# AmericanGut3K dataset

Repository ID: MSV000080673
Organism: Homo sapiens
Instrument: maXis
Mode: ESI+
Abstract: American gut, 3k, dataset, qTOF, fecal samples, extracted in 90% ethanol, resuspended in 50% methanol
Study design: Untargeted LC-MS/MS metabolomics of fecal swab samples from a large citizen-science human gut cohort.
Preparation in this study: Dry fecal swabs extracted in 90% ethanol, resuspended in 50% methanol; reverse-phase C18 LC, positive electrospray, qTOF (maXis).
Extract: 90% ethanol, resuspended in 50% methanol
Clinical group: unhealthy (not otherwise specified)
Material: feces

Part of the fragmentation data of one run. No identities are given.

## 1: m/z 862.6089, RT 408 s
(89.0610, 7) / (133.0873, 10) / (177.1132, 2) / (255.2331, 100) / (256.2365, 16) / (845.5792, 3) / (862.6102, 45)

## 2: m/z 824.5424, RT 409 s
(255.2335, 3) / (256.2359, 3) / (257.2372, 2) / (595.3307, 3) / (820.5926, 3) / (824.5430, 100)

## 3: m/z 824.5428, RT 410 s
(255.2348, 3) / (256.2370, 3) / (595.3300, 3) / (820.5864, 3) / (824.5426, 100)

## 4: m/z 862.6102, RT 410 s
(89.0614, 11) / (133.0860, 9) / (177.1134, 4) / (255.2330, 100) / (256.2352, 19) / (257.2380, 3) / (779.5115, 2) / (845.5880, 2) /
(862.6091, 41)

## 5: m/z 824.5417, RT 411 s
(255.2326, 3) / (256.2371, 3) / (595.3311, 3) / (820.5920, 4) / (821.5881, 3) / (824.5427, 100)

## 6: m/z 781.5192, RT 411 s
(779.5126, 100) / (781.5201, 10)

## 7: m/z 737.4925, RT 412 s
(735.4871, 100) / (737.4929, 11)

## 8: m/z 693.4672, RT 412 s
(691.4608, 100) / (693.4673, 10)

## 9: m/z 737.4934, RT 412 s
(735.4869, 100) / (737.4951, 10)

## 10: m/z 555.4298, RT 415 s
(89.0607, 3) / (133.0871, 2) / (255.2329, 100) / (256.2358, 17) / (257.2372, 2) / (537.4011, 13) / (538.4036, 5) / (555.4289, 6)

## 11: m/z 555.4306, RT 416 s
(89.0610, 2) / (133.0869, 3) / (255.2330, 100) / (256.2369, 16) / (257.2399, 2) / (537.4014, 19) / (538.4034, 8) / (555.4299, 9)

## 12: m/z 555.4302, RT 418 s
(89.0607, 3) / (133.0869, 2) / (255.2331, 100) / (256.2363, 15) / (537.4001, 14) / (538.4024, 4) / (555.4289, 7)

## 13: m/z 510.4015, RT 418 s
(255.2332, 100) / (256.2359, 15) / (257.2406, 2) / (493.3738, 17) / (494.3790, 4) / (510.4010, 13)

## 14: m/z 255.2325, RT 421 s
(83.0881, 3) / (88.0758, 3) / (89.0716, 2) / (139.1111, 3) / (172.1709, 2) / (200.2048, 3) / (226.0478, 1) / (239.1406, 2) /
(255.2342, 100)

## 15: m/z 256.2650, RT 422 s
(85.1011, 2) / (88.0792, 3) / (131.0607, 2) / (135.0708, 2) / (179.1023, 3) / (200.2022, 3) / (212.2332, 2) / (215.8840, 2) /
(239.1365, 2) / (239.1567, 2) / (240.0990, 2) / (256.2650, 100)

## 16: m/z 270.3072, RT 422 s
(81.0675, 36) / (85.1031, 48) / (111.1055, 32) / (175.1463, 24) / (211.2106, 40) / (229.2220, 100) / (230.2145, 43)

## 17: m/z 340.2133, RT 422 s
(97.1012, 35) / (123.1131, 100) / (187.1502, 45) / (203.1352, 47) / (211.0673, 51) / (260.0180, 38) / (273.1635, 38)

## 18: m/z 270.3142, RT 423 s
(81.0722, 8) / (85.1041, 15) / (95.0887, 7) / (211.2079, 5) / (229.2186, 15) / (234.2314, 6) / (247.2251, 19) / (248.2240, 8) /
(270.3173, 100)

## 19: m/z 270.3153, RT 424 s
(83.0889, 6) / (97.0673, 13) / (155.0836, 8) / (211.2026, 5) / (218.1493, 5) / (229.2190, 19) / (255.2040, 5) / (270.3178, 100)

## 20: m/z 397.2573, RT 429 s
(95.0830, 5) / (113.1309, 5) / (126.9493, 3) / (133.1030, 4) / (149.1438, 3) / (159.1212, 4) / (161.1357, 3) / (170.1016, 5) /
(255.1057, 4) / (257.2211, 4) / (286.8755, 4) / (296.3100, 9) / (353.1925, 3) / (358.2022, 3) / (379.2793, 4) / (395.3673, 6) /
(397.2581, 100)

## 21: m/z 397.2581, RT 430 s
(89.0613, 8) / (124.1230, 3) / (129.0761, 5) / (131.1113, 5) / (166.1241, 5) / (186.2304, 5) / (191.1810, 6) / (255.1559, 4) /
(352.1172, 5) / (370.2296, 5) / (381.3159, 4) / (389.2715, 7) / (395.3590, 11) / (397.2574, 100)

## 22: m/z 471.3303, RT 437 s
(135.0245, 8) / (163.1549, 7) / (166.1695, 6) / (191.0536, 5) / (226.2583, 7) / (232.1449, 8) / (233.2235, 6) / (307.2628, 6) /
(318.7292, 6) / (349.2978, 6) / (354.2513, 4) / (365.2637, 7) / (388.1670, 6) / (434.1829, 10) / (460.2956, 6) / (468.2880, 5) /
(468.7441, 8) / (469.3089, 12) / (471.3324, 100)

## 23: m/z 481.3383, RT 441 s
(86.1034, 4) / (87.0376, 6) / (89.0611, 17) / (99.1062, 4) / (103.8729, 4) / (124.0806, 9) / (133.0851, 26) / (134.0885, 4) /
(154.0872, 5) / (175.0964, 5) / (177.1089, 18) / (221.1408, 9) / (223.1560, 4) / (236.2327, 5) / (240.1349, 4) / (247.2377, 5) /
(255.2366, 4) / (283.1689, 6) / (283.2246, 4) / (283.2646, 100) / (284.2687, 38) / (285.2806, 4) / (307.1761, 4) / (327.2039, 5) /
(353.2197, 4) / (363.3114, 4) / (436.4936, 4) / (479.3324, 50)

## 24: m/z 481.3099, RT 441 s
(87.0443, 4) / (89.0613, 16) / (133.0864, 19) / (155.0980, 5) / (175.0987, 3) / (177.1160, 9) / (221.1383, 3) / (239.2394, 3) /
(283.2640, 100) / (284.2279, 2) / (284.2656, 19) / (479.3286, 16) / (479.7991, 2) / (481.3071, 81)

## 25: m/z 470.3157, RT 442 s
(81.0697, 5) / (89.0601, 4) / (107.0864, 4) / (133.0861, 10) / (134.0980, 7) / (147.1205, 4) / (163.1258, 5) / (177.1125, 12) /
(177.9834, 5) / (180.9978, 6) / (197.0835, 5) / (210.1204, 5) / (217.1082, 5) / (239.2412, 5) / (249.8295, 4) / (265.1558, 5) /
(267.1427, 4) / (283.2090, 11) / (283.2644, 100) / (284.2659, 18) / (286.1927, 6) / (305.1457, 6) / (407.2736, 5) / (427.1066, 10) /
(439.0092, 5) / (466.5288, 4) / (467.2898, 9) / (467.3692, 5)

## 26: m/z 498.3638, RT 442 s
(81.0710, 3) / (83.0854, 3) / (85.1023, 3) / (87.0650, 2) / (89.0614, 5) / (97.1036, 5) / (110.1001, 3) / (117.0906, 3) /
(122.0539, 3) / (133.0850, 10) / (135.0780, 2) / (144.0792, 4) / (151.0958, 4) / (177.1151, 6) / (188.1039, 3) / (239.2059, 2) /
(261.2565, 3) / (283.1898, 2) / (283.2634, 100) / (284.2703, 11) / (333.1884, 3) / (351.2500, 2) / (399.0779, 3) / (479.3914, 4) /
(492.3300, 5) / (492.8298, 4) / (495.3218, 4) / (496.3338, 3)

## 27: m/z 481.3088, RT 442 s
(87.0441, 2) / (89.0609, 10) / (95.0860, 1) / (133.0861, 8) / (166.0911, 2) / (177.1139, 6) / (221.1367, 2) / (239.2404, 2) /
(265.1676, 2) / (283.2642, 56) / (284.2686, 13) / (285.2671, 1) / (351.1960, 2) / (479.3345, 5) / (481.3076, 100)

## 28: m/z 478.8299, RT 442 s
(87.0461, 5) / (89.0603, 12) / (95.0878, 5) / (111.1227, 2) / (133.0887, 14) / (135.1189, 3) / (144.0785, 2) / (164.1075, 3) /
(175.0776, 2) / (177.1177, 5) / (210.1208, 3) / (218.1045, 3) / (239.2346, 3) / (250.1605, 2) / (251.0581, 2) / (283.2632, 100) /
(284.2350, 3) / (284.2663, 25) / (298.1680, 2) / (307.2160, 5) / (352.7026, 2) / (378.2235, 3) / (399.7907, 3) / (435.2043, 2) /
(470.3235, 6) / (470.8196, 2)

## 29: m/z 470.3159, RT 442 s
(81.0713, 3) / (89.0584, 6) / (95.0944, 5) / (109.1031, 6) / (117.0931, 4) / (133.0882, 5) / (137.1342, 3) / (149.1340, 5) /
(167.1395, 4) / (195.1714, 3) / (201.1883, 4) / (235.2071, 3) / (239.2339, 5) / (240.2497, 4) / (272.1613, 3) / (283.2650, 100) /
(284.2663, 25) / (291.2501, 3) / (320.2855, 3) / (337.2213, 4) / (351.2131, 4) / (391.8364, 3) / (421.2468, 5) / (431.4069, 4) /
(459.2859, 4) / (467.3805, 3) / (468.3333, 4) / (470.3149, 11)

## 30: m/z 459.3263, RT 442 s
(85.1020, 5) / (87.0409, 4) / (89.0613, 23) / (95.0867, 2) / (107.0786, 2) / (107.0927, 3) / (109.1014, 3) / (121.0649, 3) /
(124.0823, 6) / (133.0876, 26) / (135.1051, 2) / (155.1001, 5) / (161.1370, 3) / (177.1131, 13) / (199.1271, 6) / (213.0098, 3) /
(221.1391, 4) / (230.1087, 2) / (246.2051, 2) / (283.2644, 100) / (284.2674, 25) / (285.2337, 3) / (309.1956, 4) / (333.1362, 3) /
(443.3344, 3) / (456.7833, 3) / (457.3505, 22) / (457.7291, 5)

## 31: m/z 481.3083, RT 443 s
(89.0593, 4) / (123.1180, 1) / (133.0853, 5) / (155.1001, 2) / (166.0953, 1) / (177.1128, 4) / (188.1090, 1) / (239.2376, 2) /
(283.2636, 48) / (284.2675, 11) / (329.2345, 1) / (385.3235, 1) / (470.8146, 1) / (478.2902, 1) / (479.3333, 4) / (481.3092, 100)

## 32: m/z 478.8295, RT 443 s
(83.0869, 5) / (89.0612, 12) / (90.0632, 3) / (95.0737, 3) / (110.1027, 2) / (111.1139, 3) / (123.1163, 4) / (133.0868, 9) /
(134.0691, 3) / (174.1152, 3) / (177.1181, 3) / (188.0930, 3) / (210.1174, 12) / (232.1299, 3) / (239.2346, 5) / (254.1457, 3) /
(255.1534, 4) / (283.2646, 100) / (284.2640, 27) / (285.2913, 3) / (351.1945, 3) / (377.2110, 5) / (394.2460, 4) / (435.2011, 3) /
(459.2813, 4) / (470.3197, 7) / (471.3078, 3)

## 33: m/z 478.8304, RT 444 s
(81.0288, 5) / (83.0880, 9) / (89.0616, 9) / (111.0744, 5) / (115.0773, 4) / (125.1365, 4) / (133.0852, 11) / (147.1166, 4) /
(171.1440, 8) / (177.1160, 5) / (188.1037, 9) / (210.1112, 4) / (223.0682, 5) / (239.1982, 4) / (239.2424, 7) / (283.2238, 4) /
(283.2626, 100) / (284.2674, 24) / (299.1441, 4) / (327.2088, 6) / (329.2366, 4) / (333.1811, 4) / (400.7971, 4) / (403.2878, 5) /
(428.9307, 9) / (439.8484, 4) / (460.2659, 4) / (470.3120, 4)

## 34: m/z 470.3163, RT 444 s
(85.1021, 7) / (95.0863, 7) / (117.0911, 4) / (133.0881, 9) / (151.0789, 5) / (177.1142, 9) / (203.1512, 6) / (210.1190, 5) /
(233.1517, 3) / (239.2386, 10) / (251.1519, 5) / (265.1746, 5) / (283.2639, 100) / (284.2653, 17) / (307.1373, 4) / (350.3116, 4) /
(359.2789, 3) / (407.3020, 3) / (408.2928, 4) / (411.2800, 5) / (413.3450, 3) / (421.2352, 4) / (467.2635, 3) / (467.3007, 6) /
(467.5398, 8) / (468.3100, 4) / (468.3435, 8) / (470.3142, 22)

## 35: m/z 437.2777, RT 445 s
(87.0422, 2) / (89.0615, 11) / (95.0870, 3) / (97.1031, 3) / (98.9852, 18) / (123.0319, 2) / (123.0464, 5) / (133.0891, 11) /
(155.0980, 6) / (177.1103, 8) / (196.0938, 3) / (219.2076, 2) / (221.1371, 3) / (239.2404, 7) / (240.0912, 2) / (240.2401, 5) /
(265.1579, 2) / (269.2439, 2) / (283.2639, 64) / (284.2674, 13) / (296.1907, 2) / (377.2653, 11) / (391.3402, 2) / (417.3373, 5) /
(434.2717, 3) / (434.7697, 4) / (435.3067, 7) / (437.2832, 100)

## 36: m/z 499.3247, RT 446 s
(81.0744, 4) / (95.0877, 5) / (102.0694, 5) / (107.0712, 4) / (133.0843, 3) / (155.1001, 5) / (184.8800, 3) / (215.1778, 4) /
(221.1425, 6) / (225.1526, 4) / (241.2387, 3) / (254.1397, 3) / (283.2644, 12) / (284.2690, 3) / (289.1477, 3) / (303.1164, 3) /
(317.2867, 7) / (321.2733, 5) / (322.2374, 3) / (324.2837, 3) / (407.7052, 4) / (425.3594, 3) / (441.3212, 5) / (442.3338, 3) /
(457.3426, 4) / (497.2602, 4) / (497.3908, 5) / (499.3259, 100)

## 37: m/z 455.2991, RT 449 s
(81.0716, 8) / (89.0623, 5) / (95.0872, 6) / (135.1211, 8) / (139.0783, 7) / (149.0644, 6) / (161.0812, 6) / (187.2023, 5) /
(195.2159, 6) / (208.0788, 5) / (241.1036, 5) / (243.2865, 9) / (252.0766, 5) / (276.9420, 6) / (283.2687, 11) / (307.2672, 5) /
(385.9582, 7) / (405.3290, 6) / (419.2809, 5) / (434.3647, 8) / (452.5155, 6) / (453.3161, 7) / (455.2963, 100)

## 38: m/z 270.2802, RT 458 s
(85.1025, 2) / (86.1062, 1) / (101.9802, 1) / (195.1052, 1) / (200.0961, 1) / (231.8038, 2) / (251.2420, 2) / (270.2818, 100)

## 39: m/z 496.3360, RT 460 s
(117.0939, 3) / (133.0844, 6) / (169.1924, 2) / (175.1281, 3) / (239.1422, 4) / (263.1878, 3) / (283.2644, 100) / (284.2685, 24) /
(375.2961, 3) / (377.3050, 2) / (477.3817, 6) / (485.8388, 4) / (486.4249, 2) / (493.3245, 2) / (493.8392, 3) / (494.4067, 6) /
(494.5684, 7) / (496.3320, 11)

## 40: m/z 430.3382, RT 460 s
(95.0877, 4) / (101.8599, 5) / (120.0820, 19) / (121.1015, 4) / (123.8823, 4) / (131.0473, 7) / (132.0562, 4) / (135.0801, 3) /
(161.1336, 3) / (164.9842, 4) / (166.0869, 24) / (167.0791, 3) / (178.1082, 3) / (197.0206, 4) / (226.1414, 4) / (257.2161, 4) /
(283.2635, 100) / (283.3129, 3) / (284.2827, 8) / (309.2768, 5) / (309.3268, 5) / (310.2835, 9) / (355.2840, 4) / (384.2784, 3) /
(384.3324, 3) / (387.2493, 3) / (427.3355, 3) / (428.3094, 7)

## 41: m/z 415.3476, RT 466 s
(79.0445, 8) / (119.0899, 8) / (135.0792, 4) / (151.0746, 15) / (166.0848, 4) / (189.1656, 6) / (219.2158, 4) / (227.2102, 4) /
(295.2426, 5) / (297.2790, 12) / (309.2799, 100) / (310.2799, 23) / (311.2851, 5) / (327.2309, 5) / (353.1536, 6) / (395.1761, 6) /
(397.3304, 3) / (413.3803, 10)

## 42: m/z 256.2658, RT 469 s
(84.0807, 11) / (95.0870, 6) / (137.0979, 6) / (219.2023, 6) / (239.1028, 5) / (256.2650, 100)

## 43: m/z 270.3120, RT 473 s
(85.1024, 9) / (107.0863, 5) / (121.1012, 4) / (135.1134, 5) / (159.0487, 5) / (159.1413, 5) / (230.1446, 4) / (244.9626, 4) /
(270.3153, 100)

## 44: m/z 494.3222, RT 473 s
(85.1039, 7) / (86.0623, 7) / (89.0617, 16) / (133.0888, 24) / (155.1001, 11) / (159.1057, 8) / (171.1412, 29) / (173.0966, 10) /
(199.1687, 23) / (214.9757, 8) / (223.1867, 8) / (227.2016, 33) / (228.2082, 6) / (229.2155, 7) / (239.1498, 10) / (273.1740, 8) /
(297.2773, 14) / (311.2496, 7) / (311.2950, 100) / (312.2501, 8) / (312.3015, 16) / (353.2996, 7) / (435.3630, 11) / (439.3583, 9) /
(465.3896, 8) / (478.3532, 7) / (492.3464, 11) / (494.3183, 31)

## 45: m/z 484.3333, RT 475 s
(83.0859, 11) / (85.1029, 6) / (89.0612, 15) / (99.1156, 5) / (113.0561, 3) / (126.1359, 4) / (131.0692, 4) / (133.0879, 8) /
(139.1484, 3) / (141.1687, 4) / (177.1181, 4) / (227.2020, 4) / (240.1664, 6) / (257.1736, 4) / (268.2650, 7) / (291.9323, 4) /
(311.0848, 5) / (311.2968, 100) / (312.2974, 42) / (313.2964, 8) / (326.2179, 3) / (421.2372, 4) / (464.4017, 4) / (481.2948, 5) /
(481.3417, 13) / (481.5521, 5) / (482.3524, 6)

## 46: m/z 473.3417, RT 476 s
(80.0579, 2) / (83.0841, 4) / (85.1028, 3) / (89.0615, 21) / (99.1201, 2) / (107.9703, 3) / (131.0651, 4) / (133.0878, 19) /
(134.0672, 2) / (149.1184, 3) / (151.1161, 3) / (155.1018, 4) / (171.1384, 8) / (177.1155, 17) / (183.1481, 3) / (209.1918, 3) /
(221.1424, 3) / (227.2000, 4) / (266.1643, 3) / (283.1865, 3) / (311.2955, 100) / (312.2301, 3) / (312.2920, 14) / (317.3289, 3) /
(371.2177, 2) / (397.2569, 2) / (470.3495, 4) / (471.3307, 9)

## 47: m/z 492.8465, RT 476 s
(89.0615, 21) / (95.0873, 3) / (109.1012, 5) / (133.0865, 27) / (161.1324, 3) / (165.1631, 3) / (168.1144, 4) / (169.1667, 2) /
(171.1409, 5) / (175.0962, 3) / (177.1135, 7) / (188.1060, 3) / (193.8356, 4) / (221.1437, 5) / (265.1656, 4) / (267.2739, 9) /
(284.7100, 3) / (297.2857, 6) / (309.1870, 3) / (311.2125, 2) / (311.2953, 100) / (312.3001, 27) / (313.2943, 5) / (333.1240, 3) /
(370.2128, 3) / (413.2432, 3) / (459.2738, 4) / (485.3060, 3)

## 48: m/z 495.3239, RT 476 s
(80.0546, 2) / (89.0609, 6) / (98.9845, 2) / (109.1019, 1) / (123.1172, 1) / (133.0879, 5) / (155.0952, 1) / (166.0943, 1) /
(171.1386, 2) / (177.1134, 4) / (221.1366, 1) / (311.2958, 48) / (312.3016, 8) / (377.2161, 1) / (492.8291, 2) / (495.3224, 100)

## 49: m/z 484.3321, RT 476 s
(81.0712, 4) / (82.0686, 4) / (89.0610, 10) / (99.0757, 4) / (99.1189, 7) / (132.8229, 5) / (133.0855, 13) / (145.0821, 4) /
(176.1046, 4) / (177.1178, 8) / (178.1189, 5) / (183.2158, 5) / (188.0984, 12) / (227.2076, 4) / (265.1501, 4) / (267.2672, 9) /
(309.1562, 7) / (311.2352, 4) / (311.2946, 100) / (312.2987, 33) / (312.3315, 4) / (351.1948, 5) / (451.2056, 4) / (464.3882, 4) /
(481.2682, 5) / (481.3540, 8) / (481.5810, 4) / (482.2199, 4)

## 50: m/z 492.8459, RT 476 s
(85.1012, 2) / (86.0618, 2) / (87.0461, 8) / (89.0613, 11) / (95.0846, 5) / (98.9837, 6) / (133.0873, 12) / (134.0923, 2) /
(137.1349, 2) / (142.1685, 3) / (155.0085, 4) / (155.1002, 5) / (171.1398, 2) / (177.1124, 10) / (177.1980, 2) / (227.2052, 6) /
(267.2676, 9) / (283.2584, 3) / (297.2841, 4) / (311.2946, 100) / (312.2977, 20) / (343.7624, 2) / (413.2467, 4) / (441.2702, 2) /
(481.3263, 3) / (484.3288, 3)

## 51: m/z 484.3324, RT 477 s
(81.0719, 4) / (83.0865, 2) / (85.1028, 3) / (89.0610, 5) / (109.1044, 4) / (133.0863, 13) / (152.1539, 2) / (161.1016, 3) /
(166.0891, 4) / (175.1019, 2) / (177.1116, 7) / (210.1135, 3) / (221.1352, 5) / (267.2751, 9) / (311.2951, 100) / (312.2997, 23) /
(313.2983, 3) / (340.2146, 4) / (366.7596, 2) / (397.2522, 3) / (426.3593, 2) / (473.3183, 2) / (480.3426, 2) / (481.3381, 2) /
(481.5587, 3) / (482.3435, 3) / (482.3759, 3) / (482.5460, 2)
